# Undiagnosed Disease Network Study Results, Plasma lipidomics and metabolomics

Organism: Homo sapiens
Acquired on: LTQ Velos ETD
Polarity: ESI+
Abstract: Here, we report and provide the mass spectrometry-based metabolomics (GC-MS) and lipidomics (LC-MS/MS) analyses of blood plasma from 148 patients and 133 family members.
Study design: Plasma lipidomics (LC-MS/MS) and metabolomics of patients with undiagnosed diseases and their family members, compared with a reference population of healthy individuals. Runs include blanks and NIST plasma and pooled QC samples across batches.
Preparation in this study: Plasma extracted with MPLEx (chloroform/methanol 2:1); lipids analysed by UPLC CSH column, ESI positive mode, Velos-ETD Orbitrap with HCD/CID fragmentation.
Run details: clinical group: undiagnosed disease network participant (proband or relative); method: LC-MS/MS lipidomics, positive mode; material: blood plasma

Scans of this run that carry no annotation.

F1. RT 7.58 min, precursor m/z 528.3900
[183.9616:314] [510.3728:494] [511.3618:999]

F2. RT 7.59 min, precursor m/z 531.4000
[104.1065:422] [105.1099:113] [184.0728:999] [185.0764:346] [186.0772:210] [512.3905:50] [513.3932:90] [531.4022:204]

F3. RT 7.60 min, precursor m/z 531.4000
[184.0518:281] [185.0373:97] [512.4837:999] [513.4445:562]

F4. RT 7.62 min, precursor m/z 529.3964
[184.0061:399] [184.9984:61] [511.4398:683] [512.4064:999]

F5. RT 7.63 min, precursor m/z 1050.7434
[104.1067:566] [184.0731:999] [185.0766:40] [504.3446:89] [511.3879:88] [522.3551:462] [523.3578:124] [529.3981:468] [530.4013:106]

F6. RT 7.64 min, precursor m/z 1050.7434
[504.3595:158] [511.4076:156] [522.3599:992] [528.5469:60] [529.4042:999] [536.3669:74] [543.4325:75] [625.4510:318] [632.5155:311]

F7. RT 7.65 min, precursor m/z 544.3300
[104.1067:453] [485.2631:999] [544.3368:277]

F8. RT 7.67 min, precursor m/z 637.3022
[525.2924:155] [580.9351:175] [581.5439:999]

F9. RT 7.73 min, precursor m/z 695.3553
[449.3266:44] [635.3957:41] [637.3702:91] [676.8335:57] [677.4960:90] [686.6694:999] [687.3099:194]

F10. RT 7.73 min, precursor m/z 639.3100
[393.0858:45] [394.0889:80] [395.0908:66] [526.1828:138] [527.1852:300] [582.2448:235] [583.2474:999] [639.3106:170]

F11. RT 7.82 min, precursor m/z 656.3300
[113.1202:159] [114.8870:146] [147.1163:999] [160.9616:150] [254.1006:177] [316.9081:150] [467.6646:148] [473.3261:193] [583.2366:219] [600.2446:219] [637.3055:160]

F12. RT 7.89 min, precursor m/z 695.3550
[184.0860:302] [307.9158:114] [409.2446:263] [467.3458:113] [491.4145:136] [547.4114:160] [606.5059:114] [619.2689:136] [634.4219:149] [658.7977:176] [663.0934:305] [677.5793:205] [686.7501:999] [687.6096:233]
